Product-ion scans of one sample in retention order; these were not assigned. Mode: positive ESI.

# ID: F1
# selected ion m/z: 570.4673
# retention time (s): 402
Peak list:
125.0968 0.09
133.0851 0.26
177.1120 0.14
221.1377 0.20
255.2306 0.29
271.2581 0.08
283.1761 0.07
315.2942 0.13
327.1967 0.10
371.2265 0.43
372.2244 0.07
553.4304 1.00
554.4341 0.33
555.4349 0.08

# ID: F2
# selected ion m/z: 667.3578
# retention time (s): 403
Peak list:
283.2657 0.16
284.2662 0.10
303.1160 0.07
325.1985 0.77
326.2017 0.10
365.1367 0.99
366.1372 0.20
367.1417 0.09
367.2074 0.07
461.2774 0.08
569.3215 0.12
663.4642 0.40
664.4692 1.00
665.4746 0.28

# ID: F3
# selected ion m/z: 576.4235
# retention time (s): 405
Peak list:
133.0888 0.11
153.0979 0.06
153.1595 0.06
155.1738 0.06
163.0731 0.06
180.1186 0.07
278.2881 0.06
283.2605 0.16
364.2007 0.08
406.2583 0.06
523.8677 0.06
571.3964 0.06
574.3764 0.09
576.4156 1.00

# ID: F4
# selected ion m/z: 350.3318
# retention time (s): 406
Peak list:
102.0690 0.07
113.1253 0.06
127.1457 0.06
133.0876 0.08
135.1161 0.07
151.0966 1.00
152.0992 0.18
177.1636 0.06
182.0931 0.06
253.1969 0.06
299.2619 0.06
315.2283 0.06
333.2967 0.18
348.2502 0.12

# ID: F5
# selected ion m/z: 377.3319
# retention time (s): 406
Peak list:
107.0709 0.07
113.1313 0.07
127.1474 0.11
133.0858 0.36
134.0875 0.12
135.0999 0.06
151.0963 0.14
177.1106 0.16
183.2175 0.11
195.1237 1.00
196.1242 0.10
229.0440 0.07
281.2442 0.13
334.2941 0.06

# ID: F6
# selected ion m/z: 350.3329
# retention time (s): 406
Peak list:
107.0711 0.06
109.0996 0.07
133.0868 0.13
137.0596 0.06
141.1597 0.07
142.9474 0.06
151.0962 1.00
152.1003 0.06
264.1576 0.08
278.2415 0.06
298.2720 0.07
312.2279 0.08
333.2995 0.32
339.2048 0.06

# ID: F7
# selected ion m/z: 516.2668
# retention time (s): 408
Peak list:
105.0336 0.14
131.9228 0.05
177.0910 1.00
178.0938 0.07
202.1194 0.05
233.1239 0.06
321.1721 0.16
343.2592 0.07
377.1932 0.22
397.2668 0.06
456.3159 0.07
513.3551 0.39
514.1970 0.06
514.3586 0.24

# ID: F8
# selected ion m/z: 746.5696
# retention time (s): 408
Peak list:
177.1144 0.08
283.2636 0.15
311.2941 0.04
315.2272 0.06
365.1344 0.04
404.2848 0.04
435.7928 0.05
649.4585 0.04
709.5082 0.04
729.5435 0.14
730.5354 0.05
739.4679 0.06
744.5392 0.04
746.5625 1.00

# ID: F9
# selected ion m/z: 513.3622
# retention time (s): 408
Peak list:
105.0339 0.17
123.0416 0.06
123.1166 0.04
133.0848 0.06
143.0900 0.05
177.0911 0.68
221.1407 0.05
227.2002 0.13
232.1293 0.04
243.1497 0.07
377.2036 0.12
397.2743 0.07
511.3327 0.07
513.3549 1.00

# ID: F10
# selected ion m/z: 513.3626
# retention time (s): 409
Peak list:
105.0357 0.16
105.0674 0.08
111.0478 0.11
111.0792 0.09
177.0903 0.53
178.1016 0.10
205.1152 0.09
271.1140 0.09
371.2496 0.11
377.1996 0.11
423.2915 0.10
433.2355 0.14
511.3407 0.16
513.3564 1.00

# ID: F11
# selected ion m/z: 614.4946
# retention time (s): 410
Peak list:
133.0849 0.26
177.1146 0.21
183.2082 0.12
221.1399 0.18
283.2632 0.09
309.1877 0.09
371.2326 0.10
415.2542 0.38
416.2643 0.07
553.4408 0.08
554.4204 0.06
597.4583 1.00
598.4606 0.41
599.4727 0.09

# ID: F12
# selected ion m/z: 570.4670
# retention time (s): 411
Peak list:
133.0842 0.14
177.1106 0.20
183.2120 0.06
221.1366 0.16
265.1657 0.12
271.2606 0.09
309.1852 0.06
327.2010 0.08
371.2270 0.50
372.2314 0.14
553.4305 1.00
554.4336 0.32
555.4433 0.10
568.3366 0.06

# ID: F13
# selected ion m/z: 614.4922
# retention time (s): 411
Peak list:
133.0871 0.09
177.0913 0.06
177.1116 0.10
183.2096 0.06
221.1401 0.08
265.1628 0.08
315.2935 0.04
395.1821 0.04
415.2548 0.26
416.2560 0.04
448.2614 0.05
597.4545 0.52
598.4617 0.14
614.4847 1.00

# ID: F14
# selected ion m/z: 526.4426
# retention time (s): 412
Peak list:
133.0861 0.16
145.1211 0.04
177.1120 0.17
221.1376 0.11
239.1485 0.09
265.1667 0.06
283.1732 0.07
315.2910 0.05
327.2010 0.53
328.2046 0.15
443.3278 0.09
509.4047 1.00
510.4081 0.34
511.4061 0.06

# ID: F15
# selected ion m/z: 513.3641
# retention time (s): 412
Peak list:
97.1033 0.23
105.0349 0.36
135.0837 0.20
165.9340 0.19
177.0933 0.81
180.0811 0.20
205.0754 0.20
281.1009 0.28
283.1855 0.21
397.2671 0.68
436.7521 0.20
455.3144 0.40
466.3853 0.29
511.3395 1.00

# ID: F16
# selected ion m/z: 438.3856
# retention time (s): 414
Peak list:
97.0917 0.04
133.0864 0.29
151.0985 0.04
177.1122 0.09
183.2108 0.08
194.0861 0.04
221.1400 0.04
227.2334 0.07
239.1493 0.94
240.1514 0.09
421.3526 1.00
422.3565 0.35
423.3679 0.09
438.3813 0.06

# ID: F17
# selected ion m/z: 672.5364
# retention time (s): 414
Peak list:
115.1117 0.08
117.0891 0.09
173.1541 0.25
175.1328 0.08
177.1092 0.09
231.1950 0.25
255.2306 0.12
281.1745 0.07
283.2633 0.10
289.2358 0.23
347.2860 0.07
655.5010 0.12
656.5054 0.10
672.5276 1.00

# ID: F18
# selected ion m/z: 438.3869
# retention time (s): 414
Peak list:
107.0741 0.05
133.0857 0.26
151.0961 0.05
162.9691 0.05
177.1118 0.09
239.1497 0.98
240.1538 0.14
241.1558 0.06
267.2137 0.06
271.2818 0.05
421.3533 1.00
422.3588 0.24
423.3599 0.07
438.3809 0.06

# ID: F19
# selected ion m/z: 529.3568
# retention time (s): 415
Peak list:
126.0414 0.22
133.0846 0.25
209.1902 0.27
327.2066 0.52
328.2082 0.25
387.2474 0.30
413.2667 1.00
414.2697 0.25
471.3091 0.45
509.4025 0.54
510.4016 0.38
526.4330 0.37
527.3284 0.31
527.4368 0.37

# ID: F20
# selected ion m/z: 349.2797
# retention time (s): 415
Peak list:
95.0863 0.10
111.0815 0.09
121.0978 0.18
133.0861 0.24
151.0961 1.00
152.0973 0.09
165.1259 0.09
181.1233 0.13
183.2077 0.14
199.1360 0.09
205.1941 0.11
331.2661 0.45
333.2959 0.17
347.2605 0.15

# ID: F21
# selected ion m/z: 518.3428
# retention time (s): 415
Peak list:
133.0879 0.10
134.0897 0.10
151.1486 0.10
177.0893 0.22
221.1361 0.10
229.1857 0.11
376.2892 0.09
415.0373 0.10
421.3524 1.00
422.1229 0.09
422.3560 0.38
438.3824 0.20
439.3786 0.22
515.3506 0.19

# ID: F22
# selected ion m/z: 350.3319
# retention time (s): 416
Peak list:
133.0862 0.16
149.1339 0.07
151.0966 1.00
203.1781 0.09
239.0658 0.09
239.1765 0.07
249.1481 0.08
261.0424 0.10
261.1870 0.08
285.1590 0.07
331.2637 0.13
333.3034 0.24
347.7298 0.08
348.2776 0.10

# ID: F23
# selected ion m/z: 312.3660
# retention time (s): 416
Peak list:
93.0712 1.00
105.0317 0.93
119.0977 0.74
149.0609 0.52
173.1302 0.74
191.0101 0.78
214.1857 0.81
219.2077 0.78
240.0412 0.78

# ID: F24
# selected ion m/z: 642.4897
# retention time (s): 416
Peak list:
101.0572 0.11
161.0913 0.11
173.1538 0.11
234.1483 0.12
235.1564 0.11
255.2324 1.00
256.2336 0.46
283.2604 0.19
310.7159 0.11
311.2874 0.13
386.9696 0.12
625.4474 0.59
626.4464 0.14
640.4276 0.12

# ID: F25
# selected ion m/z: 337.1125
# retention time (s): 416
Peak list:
107.0823 0.49
132.0737 0.47
151.0985 0.51
176.9838 0.49
188.0568 0.65
209.0665 0.47
225.0448 0.53
226.0391 0.49
228.0493 0.53
265.0536 0.53
265.2504 1.00
314.0576 0.47
317.2050 0.53
321.2805 0.81

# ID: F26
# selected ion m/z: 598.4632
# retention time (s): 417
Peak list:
133.0853 0.12
177.1147 0.10
255.2313 1.00
256.2319 0.08
265.1657 0.11
271.2566 0.09
304.1588 0.08
309.2771 0.11
372.7415 0.08
387.3071 0.11
415.2578 0.07
581.4250 0.29
582.4357 0.11
596.4385 0.08

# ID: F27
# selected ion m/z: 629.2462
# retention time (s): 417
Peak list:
129.0184 0.46
141.1160 0.87
165.0875 0.50
204.1456 0.54
253.1843 0.48
261.1114 1.00
283.2695 0.58
309.2759 0.75
339.1977 0.56
339.2746 0.54
373.2753 0.54
487.3497 0.56
611.4672 1.00
626.0723 0.92

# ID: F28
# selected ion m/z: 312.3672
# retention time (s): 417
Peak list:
95.0844 0.71
105.0368 0.68
105.0715 0.74
107.0864 0.56
129.0975 0.65
149.0600 1.00
152.0714 0.71
169.1172 0.68
221.1399 0.59
241.1994 0.62
261.1419 0.62
295.2344 0.59
295.2617 0.65
303.1879 0.91

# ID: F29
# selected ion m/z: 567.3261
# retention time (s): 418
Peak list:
282.1225 0.03
315.2907 0.03
371.2282 0.03
443.3379 0.02
482.4113 0.03
487.3604 1.00
488.3656 0.36
489.3643 0.06
546.3605 0.04
553.4294 0.13
565.3664 0.05

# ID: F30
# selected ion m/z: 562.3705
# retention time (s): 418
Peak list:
287.2059 0.06
329.2055 0.09
465.3792 1.00
466.3799 0.13
472.7916 0.06
482.4019 0.69
483.4028 0.35
487.3624 0.19
515.4200 0.06
517.3382 0.07
537.3600 0.07
559.3864 0.10
559.8588 0.06
560.3840 0.20

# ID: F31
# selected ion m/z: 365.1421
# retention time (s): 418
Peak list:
96.9584 0.30
130.9968 0.41
140.9954 0.41
152.9970 0.26
181.0508 0.40
201.1398 0.24
201.1642 0.31
251.0453 0.49
252.0520 0.63
285.1325 1.00
317.7074 0.32
321.1577 0.58
339.1692 0.32
363.3148 0.25

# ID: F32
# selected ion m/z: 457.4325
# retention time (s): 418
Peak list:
109.1007 0.10
121.1020 0.10
123.1167 0.12
145.1234 0.10
211.2051 1.00
212.2072 0.11
229.2155 0.79
230.2219 0.23
247.2298 0.24
384.2168 0.11
439.3431 0.22
455.0766 0.12
455.1888 0.11
455.3107 0.26

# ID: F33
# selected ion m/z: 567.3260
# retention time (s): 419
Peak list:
133.0858 0.05
182.0768 0.02
271.2624 0.03
282.1284 0.03
371.2272 0.04
466.3851 0.04
487.2571 0.03
487.3593 1.00
487.4687 0.03
488.3656 0.36
489.3635 0.08
546.3604 0.03
553.4340 0.09
565.3687 0.18

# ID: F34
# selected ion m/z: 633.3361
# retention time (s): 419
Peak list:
135.1229 0.18
142.9406 0.31
195.0599 0.30
239.0874 0.35
240.0913 0.17
265.1004 0.49
289.2106 0.20
377.2644 0.26
513.3751 1.00
514.3810 0.41
553.3718 0.27
630.2369 0.35
631.3305 0.27
631.4479 0.17

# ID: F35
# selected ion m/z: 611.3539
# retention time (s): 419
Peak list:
244.1707 0.02
325.2394 0.02
509.4151 0.03
510.4135 0.02
528.4322 0.03
531.3870 1.00
532.3367 0.03
532.3901 0.29
533.3930 0.10
534.3973 0.03
569.3617 0.02

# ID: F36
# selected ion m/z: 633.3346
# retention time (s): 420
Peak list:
141.1161 0.20
142.9393 0.21
177.1100 0.34
195.0641 0.19
239.0880 0.52
265.1028 0.25
283.1156 0.31
425.3202 0.20
513.3748 1.00
514.3777 0.69
553.3719 0.23
629.2283 0.19
630.2377 0.99
631.2398 0.54

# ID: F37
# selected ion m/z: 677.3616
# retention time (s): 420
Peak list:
177.1093 0.06
237.0686 0.06
239.0836 0.07
309.2700 0.05
337.1021 0.14
365.1330 0.19
394.0331 0.06
557.4004 0.33
558.4109 0.05
576.4177 0.07
667.9547 0.10
669.4920 0.06
675.4785 0.06
677.3541 1.00

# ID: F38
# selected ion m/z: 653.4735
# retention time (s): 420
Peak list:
133.0843 0.13
311.2966 0.11
337.1056 0.19
365.1387 0.10
366.1457 0.11
531.3860 0.11
570.4596 0.36
571.4545 0.24
572.4611 0.11
575.4120 1.00
576.4171 0.34
577.4094 0.10
650.3054 0.12
650.4674 0.11

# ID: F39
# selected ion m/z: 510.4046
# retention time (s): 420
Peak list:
121.0627 0.42
121.1017 0.45
125.0958 0.49
139.1155 0.42
141.1111 0.47
184.8668 0.55
217.1961 0.45
255.2333 1.00
291.1390 0.45
390.7762 0.43
409.3230 0.49
411.2947 0.45
455.3539 0.55
498.4948 0.45

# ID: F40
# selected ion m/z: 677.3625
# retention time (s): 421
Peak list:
135.1160 0.10
142.9385 0.23
243.1149 0.14
283.1061 0.16
309.1314 0.20
337.1056 0.36
352.2573 0.11
365.1372 0.49
366.1374 0.19
557.4047 1.00
558.4011 0.46
574.3915 0.13
665.4084 0.11
675.3980 0.19

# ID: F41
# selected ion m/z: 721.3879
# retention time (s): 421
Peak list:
133.0858 0.28
283.2712 0.28
309.2802 0.24
310.2777 0.23
311.3014 0.28
377.2637 0.33
557.3997 0.24
601.4286 1.00
602.4313 0.27
603.4398 0.31
611.3745 0.24
619.4354 0.27
620.4468 0.30
621.4423 0.35

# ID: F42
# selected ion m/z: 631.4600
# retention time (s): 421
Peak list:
124.0781 0.12
133.0853 0.12
228.1872 0.11
261.1082 0.31
301.0873 0.11
311.2942 0.14
327.2073 0.11
409.1296 0.45
410.1301 0.19
507.1912 0.29
553.4256 0.25
554.4396 0.27
629.2357 1.00
629.4612 0.15

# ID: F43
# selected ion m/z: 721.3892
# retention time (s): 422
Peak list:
168.1077 0.04
239.0871 0.05
265.1053 0.04
265.1667 0.04
311.3009 0.04
365.1361 0.03
601.4291 0.27
602.4349 0.08
603.4267 0.06
619.4369 0.04
620.4426 0.05
621.4442 0.05
641.4857 0.06
721.3792 1.00

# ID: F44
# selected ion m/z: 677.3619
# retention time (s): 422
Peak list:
102.0609 0.23
142.9401 0.22
195.0638 0.42
215.1234 0.22
221.1871 0.19
310.1411 0.21
337.1059 0.51
365.1354 0.64
366.1403 0.24
556.3504 0.22
557.4011 1.00
558.4053 0.37
597.4542 0.32
675.4590 0.52

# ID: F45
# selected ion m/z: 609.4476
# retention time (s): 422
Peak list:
105.0368 0.11
133.0857 0.17
163.0751 0.13
177.1103 0.12
219.1781 0.10
311.2849 0.13
324.3008 0.10
395.3631 0.20
531.3832 0.10
560.8860 0.16
600.9246 0.15
606.3831 0.13
607.4514 0.12
609.4393 1.00

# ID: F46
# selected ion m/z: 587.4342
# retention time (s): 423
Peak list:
133.0849 0.54
289.1612 0.28
377.2080 0.43
536.9042 0.27
538.8640 0.39
539.3699 0.33
578.9110 1.00
579.4039 0.76
579.9158 0.37
580.4085 0.34
581.3798 0.39
581.8940 0.31
585.3494 0.31
585.3881 0.25

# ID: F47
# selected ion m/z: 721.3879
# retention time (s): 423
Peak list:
107.0535 0.26
211.1383 0.24
245.1503 0.28
283.1097 0.40
311.2938 0.74
333.2371 0.29
346.0644 0.24
381.2220 0.32
426.2746 0.28
601.4299 1.00
603.4367 0.27
641.4873 0.49
642.4697 0.28
719.5032 0.34

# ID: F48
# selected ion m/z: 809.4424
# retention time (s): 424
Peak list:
146.0951 0.32
167.0988 0.31
198.1761 0.31
243.1187 0.31
405.2264 0.41
427.2089 0.77
457.1615 0.31
607.4971 0.33
689.4755 1.00
705.4892 0.68
707.4951 0.61
708.4966 0.57
710.4911 0.41
807.5150 0.51

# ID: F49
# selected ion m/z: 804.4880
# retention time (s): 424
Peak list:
325.2697 0.22
365.1299 0.12
405.2265 0.31
405.2968 0.10
427.2128 0.14
689.4769 0.16
702.5433 0.10
703.5291 0.11
705.4734 0.09
707.4899 1.00
708.4971 0.61
709.4968 0.18
724.4807 0.09
802.5439 0.10

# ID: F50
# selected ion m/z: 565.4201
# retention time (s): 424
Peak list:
133.0844 0.46
177.1118 0.35
371.7823 0.23
459.2894 0.28
514.3771 0.23
516.8573 0.30
519.8327 0.29
547.3923 0.27
556.8989 1.00
557.4012 0.83
557.8963 0.43
558.4156 0.24
559.3791 0.45
559.8734 0.26

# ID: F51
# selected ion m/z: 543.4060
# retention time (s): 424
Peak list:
133.0827 0.11
177.1158 0.07
325.2653 0.07
492.8746 0.07
494.8458 0.07
495.3512 0.06
534.8863 0.36
535.3863 0.34
535.8848 0.11
536.3838 0.06
537.3610 0.09
537.8602 0.08
540.3896 0.07
543.3983 1.00

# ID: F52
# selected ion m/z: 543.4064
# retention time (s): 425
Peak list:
133.0873 0.09
177.1119 0.04
265.1570 0.05
329.2497 0.04
494.8434 0.04
497.8255 0.04
534.8835 0.37
535.3853 0.20
535.8847 0.13
536.4016 0.04
537.3634 0.09
537.8763 0.05
540.3999 0.04
543.3987 1.00

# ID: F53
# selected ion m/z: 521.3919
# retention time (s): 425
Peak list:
133.0858 0.14
221.1379 0.05
227.1645 0.06
265.1616 0.05
406.2512 0.07
417.7494 0.05
457.1843 0.06
512.8702 0.38
513.3748 0.23
513.8699 0.10
514.3747 0.05
515.3518 0.12
515.8421 0.08
521.3854 1.00

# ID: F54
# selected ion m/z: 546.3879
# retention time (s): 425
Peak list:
102.0696 0.23
129.0500 0.13
133.0859 0.15
221.1349 0.23
421.2417 0.16
534.8840 0.68
535.3894 0.63
535.8950 0.18
537.3590 0.43
538.3598 0.19
543.3325 0.14
543.3968 1.00
543.8994 0.82
544.3978 0.31

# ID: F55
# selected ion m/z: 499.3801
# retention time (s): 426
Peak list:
113.1295 0.06
117.0927 0.12
133.0840 0.07
197.2228 0.06
221.1332 0.06
349.7724 0.07
384.7354 0.06
392.7452 0.16
490.8575 1.00
491.3588 0.57
491.8640 0.21
493.3347 0.31
493.8367 0.12
497.3631 0.22

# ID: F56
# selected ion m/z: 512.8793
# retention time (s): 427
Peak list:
255.2314 0.24
256.2379 0.24
393.2875 0.12
397.2685 0.33
398.2858 0.31
406.2370 0.12
414.7788 0.12
440.2867 0.13
501.8295 0.11
504.3568 0.24
504.8493 0.15
509.8341 0.16
510.3103 0.11
511.3421 1.00

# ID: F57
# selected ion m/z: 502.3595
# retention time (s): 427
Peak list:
133.0861 0.17
384.2305 0.10
395.7309 0.09
421.1971 0.11
490.8592 0.50
491.3591 0.43
491.8593 0.11
492.3543 0.10
493.3372 0.43
493.8357 0.21
494.3397 0.08
499.3724 1.00
499.8730 0.43
500.3735 0.16

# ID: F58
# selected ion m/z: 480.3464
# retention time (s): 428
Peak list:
133.0854 0.30
221.1371 0.20
285.2792 0.16
362.2237 0.28
373.2090 0.18
468.8451 1.00
469.3440 0.68
469.8455 0.29
470.3471 0.22
471.3244 0.91
471.8268 0.48
477.3568 0.70
477.8592 0.59
478.3571 0.29

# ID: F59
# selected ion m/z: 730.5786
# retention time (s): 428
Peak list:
99.0426 0.26
106.0867 0.29
115.1145 0.28
117.0904 0.30
173.1550 1.00
220.8146 0.34
227.1282 0.27
231.1941 0.90
289.2433 0.35
309.2303 0.28
367.2648 0.26
427.2235 0.28
713.5394 0.45
714.5513 0.31

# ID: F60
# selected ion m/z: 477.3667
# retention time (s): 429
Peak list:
133.0850 0.07
175.0923 0.06
295.6870 0.06
362.2193 0.08
370.7337 0.09
373.2101 0.09
460.3315 0.08
468.8459 1.00
469.3446 0.58
469.8466 0.29
470.3466 0.12
471.3222 0.43
471.8219 0.25
472.3232 0.16

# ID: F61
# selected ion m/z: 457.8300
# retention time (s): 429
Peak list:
177.1140 0.17
221.1449 0.14
285.2756 0.16
351.2005 0.17
351.7025 0.15
362.2209 0.16
446.8325 1.00
447.3324 0.91
447.8346 0.17
449.3091 0.93
449.8119 0.58
450.3122 0.21
455.3477 0.28
455.8433 0.16

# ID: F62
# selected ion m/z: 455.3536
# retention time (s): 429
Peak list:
133.0866 0.11
177.1138 0.10
243.1496 0.08
340.2090 0.15
348.7227 0.18
349.2190 0.07
351.2025 0.11
446.8318 1.00
447.3326 0.35
447.8297 0.16
449.3109 0.65
449.8091 0.31
450.3124 0.07
453.3016 0.09

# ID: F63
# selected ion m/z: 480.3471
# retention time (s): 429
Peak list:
133.0869 0.20
177.1139 0.24
221.1382 0.22
370.7319 0.17
373.2111 0.14
373.7137 0.14
468.8427 0.46
469.3448 0.45
469.8476 0.29
471.3212 1.00
471.8233 0.30
472.3234 0.31
477.3581 0.43
477.8569 0.51

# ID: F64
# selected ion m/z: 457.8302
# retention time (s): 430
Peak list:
177.1148 0.11
254.1439 0.11
340.2088 0.12
348.7240 0.13
351.2012 0.20
351.7019 0.09
446.8331 0.75
447.3347 0.41
447.8364 0.25
449.3093 1.00
449.8111 0.68
450.3125 0.11
455.3444 0.26
455.8452 0.15

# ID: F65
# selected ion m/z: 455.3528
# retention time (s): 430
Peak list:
133.0847 0.17
241.2515 0.08
254.1396 0.09
285.2776 0.11
340.2084 0.08
348.7218 0.10
351.1974 0.20
438.3185 0.13
446.8323 0.59
447.3315 0.70
447.8322 0.15
449.3105 1.00
449.8116 0.18
450.3096 0.07

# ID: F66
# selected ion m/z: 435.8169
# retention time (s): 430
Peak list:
133.0882 0.30
298.1691 0.18
318.6976 0.27
329.1899 0.30
399.3264 0.20
417.3358 0.34
424.8180 0.55
425.3175 0.36
425.8178 0.23
427.2956 1.00
427.7974 0.80
428.3080 0.20
433.8382 0.20
435.8110 0.59

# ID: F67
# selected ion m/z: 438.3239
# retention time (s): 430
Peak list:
177.1105 0.31
199.1275 0.28
276.1543 0.29
329.1910 0.49
329.6870 0.32
340.2116 0.35
354.1464 0.43
419.3463 0.26
427.2924 0.85
427.8005 0.39
428.3029 0.54
435.8062 1.00
436.3107 0.68
436.8128 0.31

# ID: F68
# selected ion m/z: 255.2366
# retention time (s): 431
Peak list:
107.0852 0.22
109.1008 0.27
111.0808 0.22
121.1024 0.45
125.0968 0.30
135.1173 0.52
139.1112 0.37
149.1326 0.35
153.1276 0.35
163.1489 0.41
167.1440 0.37
181.1568 0.33
219.2117 1.00
237.2221 0.51

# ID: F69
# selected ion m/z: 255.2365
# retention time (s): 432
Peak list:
109.1010 0.31
115.0773 0.20
121.1012 0.38
125.0967 0.26
135.1170 0.47
137.1331 0.24
139.1117 0.40
149.1332 0.58
153.1282 0.41
163.1488 0.45
181.1589 0.20
219.2107 1.00
220.2146 0.29
237.2226 0.43

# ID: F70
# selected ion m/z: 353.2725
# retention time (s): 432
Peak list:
103.0536 0.61
111.9842 0.72
114.9683 0.61
140.9813 0.64
165.0007 0.69
166.9755 0.64
168.9440 0.67
199.0278 0.83
200.0292 0.61
201.0202 1.00
243.0538 0.61
305.2519 0.61
310.1521 0.64
313.1803 0.94

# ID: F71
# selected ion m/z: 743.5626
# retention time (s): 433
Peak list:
133.0857 1.00
161.1200 0.19
177.1119 0.58
227.1991 0.19
283.2626 0.51
285.2781 0.37
286.2865 0.21
311.2955 0.24
353.2189 0.30
397.2542 0.21
441.2712 0.32
547.3307 0.30
728.5259 0.19
740.4612 0.24

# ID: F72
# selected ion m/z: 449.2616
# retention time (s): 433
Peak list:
105.0675 0.02
107.0494 0.02
191.0403 0.02
206.8874 0.02
239.1517 0.03
281.2486 0.06
347.3163 0.03
349.3269 0.03
369.2977 1.00
370.3016 0.21
371.3061 0.02
415.3530 0.02
433.2029 0.02
447.2957 0.02

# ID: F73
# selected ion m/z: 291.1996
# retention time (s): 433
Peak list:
103.0559 0.08
105.0716 0.04
118.0414 0.17
119.0499 0.05
133.0656 0.20
134.0681 0.08
145.0253 0.04
161.0595 1.00
162.0612 0.08
178.0655 0.05
179.0698 0.42
180.0732 0.04

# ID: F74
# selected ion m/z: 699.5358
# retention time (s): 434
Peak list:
117.0921 0.22
133.0844 0.29
177.1112 0.65
221.1380 0.21
239.1517 0.13
265.1632 0.13
283.2621 0.16
285.2798 0.48
309.1947 0.20
311.2945 0.14
329.3058 0.15
503.3064 0.19
683.4940 0.14
699.5261 1.00

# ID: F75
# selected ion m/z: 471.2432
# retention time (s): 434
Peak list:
95.0514 0.08
129.1291 0.07
142.9403 0.18
147.0821 0.08
147.1182 0.07
149.1314 0.06
152.0052 0.06
219.1694 0.09
229.1554 0.06
372.3040 0.09
382.7026 0.07
469.2847 0.09
469.3399 0.07
471.2362 1.00

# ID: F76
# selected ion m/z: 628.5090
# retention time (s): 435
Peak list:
133.0854 0.07
177.1139 0.06
221.1310 0.04
265.1659 0.05
283.2644 0.14
285.2796 0.07
311.2926 0.10
312.2972 0.04
329.3037 0.06
415.2526 0.08
611.4706 0.42
612.4764 0.15
619.9138 0.04
628.4996 1.00

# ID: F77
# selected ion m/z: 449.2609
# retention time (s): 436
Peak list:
110.0716 0.05
143.1075 0.08
147.0748 0.08
201.1370 0.05
239.1453 0.10
241.8155 0.05
305.2136 0.04
308.6689 0.05
368.1038 0.04
369.2970 1.00
370.3004 0.33
372.3242 0.05
415.3083 0.05
435.3774 0.06

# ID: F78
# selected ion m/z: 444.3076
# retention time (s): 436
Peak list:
112.0873 0.05
114.9661 0.06
115.9552 0.05
125.0967 0.05
149.1314 0.05
151.0965 0.23
163.1086 0.05
175.1476 0.05
210.8294 0.06
251.2014 0.06
299.2515 0.05
347.3149 1.00
348.3185 0.21
353.0265 0.05

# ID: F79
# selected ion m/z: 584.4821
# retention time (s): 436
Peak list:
133.0867 0.12
177.1116 0.08
265.1603 0.06
283.2640 0.21
284.2651 0.08
285.2778 0.07
309.1918 0.06
311.2967 0.06
329.3091 0.15
371.2276 0.15
567.4462 1.00
568.4490 0.41
569.4544 0.13
581.3613 0.06

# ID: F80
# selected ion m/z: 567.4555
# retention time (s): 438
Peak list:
117.0910 0.16
133.0868 1.00
177.1119 0.74
221.1416 0.35
269.2392 0.30
283.2619 0.45
284.2656 0.22
285.2785 0.61
286.2844 0.18
329.3047 0.20
371.2270 0.80
372.2329 0.32
556.8629 0.18
565.3690 0.14

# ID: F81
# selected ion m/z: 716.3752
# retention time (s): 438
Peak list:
105.0341 0.27
111.0430 0.16
123.0470 0.07
177.0906 1.00
178.0931 0.13
227.2048 0.10
255.1538 0.08
320.1682 0.06
355.2612 0.06
377.1950 0.50
378.1988 0.13
505.2474 0.11
577.3004 0.13
714.5121 0.08

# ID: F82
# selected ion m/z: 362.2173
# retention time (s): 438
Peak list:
105.0320 0.23
163.0748 0.68
164.0769 0.08
176.0602 0.10
177.0692 0.11
203.0738 0.23
204.0783 0.15
205.0837 0.07
207.0790 0.05
232.0751 0.75
233.0789 0.15
250.0863 1.00
251.0870 0.27
319.1905 0.07

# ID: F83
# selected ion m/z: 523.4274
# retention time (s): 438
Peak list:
117.0920 0.18
133.0860 1.00
154.1304 0.14
171.1165 0.16
221.1400 0.27
229.1964 0.18
281.2477 0.17
283.1730 0.21
285.2786 0.24
286.2795 0.17
327.1982 0.63
328.2120 0.14
479.3938 0.15
521.2117 0.21

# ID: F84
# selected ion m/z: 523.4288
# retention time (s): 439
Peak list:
119.0846 0.18
133.0858 1.00
141.1631 0.16
177.1120 0.51
197.2245 0.27
241.2550 0.19
283.2640 0.25
284.2697 0.18
285.2771 0.50
327.2028 0.27
329.3050 0.29
479.3918 0.22
521.2109 0.18
523.4217 0.56

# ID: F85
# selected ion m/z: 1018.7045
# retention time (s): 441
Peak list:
283.2624 1.00
284.2644 0.30
339.1206 0.08
385.2660 0.12
413.3307 0.10
414.2556 0.09
414.3365 0.08
451.4113 0.07
477.2549 0.07
515.2604 0.15
529.3440 0.07
832.5090 0.08
850.0654 0.07
852.0490 0.11

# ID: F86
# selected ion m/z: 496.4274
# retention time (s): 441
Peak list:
133.0861 0.23
177.1126 0.10
197.2265 0.05
221.1378 0.06
283.1758 0.25
283.2626 0.16
285.2780 0.13
329.3029 0.08
413.3222 0.15
414.3228 0.05
479.3935 1.00
480.3987 0.20
481.4002 0.08
496.4214 0.30

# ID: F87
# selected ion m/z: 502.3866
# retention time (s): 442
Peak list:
147.0506 0.37
173.0097 0.41
193.1343 0.41
197.1197 0.50
219.1192 0.37
283.2617 1.00
284.2586 0.78
413.1555 0.41
423.1974 0.41
459.1835 0.37
478.1934 0.48
482.4111 0.37
499.3295 0.50
499.3710 0.72

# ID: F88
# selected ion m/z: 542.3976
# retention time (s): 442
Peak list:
283.2604 1.00
284.2659 0.21
285.2781 0.14
311.1454 0.14
311.2926 0.14
523.4263 0.29
533.8755 0.35
534.3776 0.13
534.8922 0.14
536.3517 0.15
536.8608 0.20
540.3986 0.18
540.4169 0.13
540.4480 0.30

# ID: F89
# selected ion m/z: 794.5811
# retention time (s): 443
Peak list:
173.1527 0.11
369.3062 0.09
375.2019 0.07
413.1918 0.07
427.2931 0.08
563.3628 0.08
641.9557 0.09
716.4785 0.07
743.9629 0.07
788.5277 0.07
790.6069 0.16
791.6084 0.10
792.2866 0.07
794.5714 1.00

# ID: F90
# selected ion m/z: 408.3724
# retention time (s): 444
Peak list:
107.0658 0.07
133.0910 0.10
151.0971 0.07
152.0615 0.06
195.1227 0.21
228.9868 0.07
251.0493 0.13
268.1275 0.06
362.3021 0.06
391.2597 0.06
391.3398 1.00
391.3980 0.06
392.3450 0.12
393.3428 0.06

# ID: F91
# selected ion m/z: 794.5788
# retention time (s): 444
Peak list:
139.0710 0.05
173.1510 0.05
217.1255 0.04
283.2621 0.10
311.3033 0.04
367.3069 0.04
433.2855 0.04
482.2409 0.04
560.2751 0.04
564.3794 0.04
785.9758 0.04
790.6075 0.06
792.9150 0.05
794.5679 1.00

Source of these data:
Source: Homo sapiens
Acquired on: maXis
Preparation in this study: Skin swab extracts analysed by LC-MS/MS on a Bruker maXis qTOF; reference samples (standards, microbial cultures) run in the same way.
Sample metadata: material: skin swab
Data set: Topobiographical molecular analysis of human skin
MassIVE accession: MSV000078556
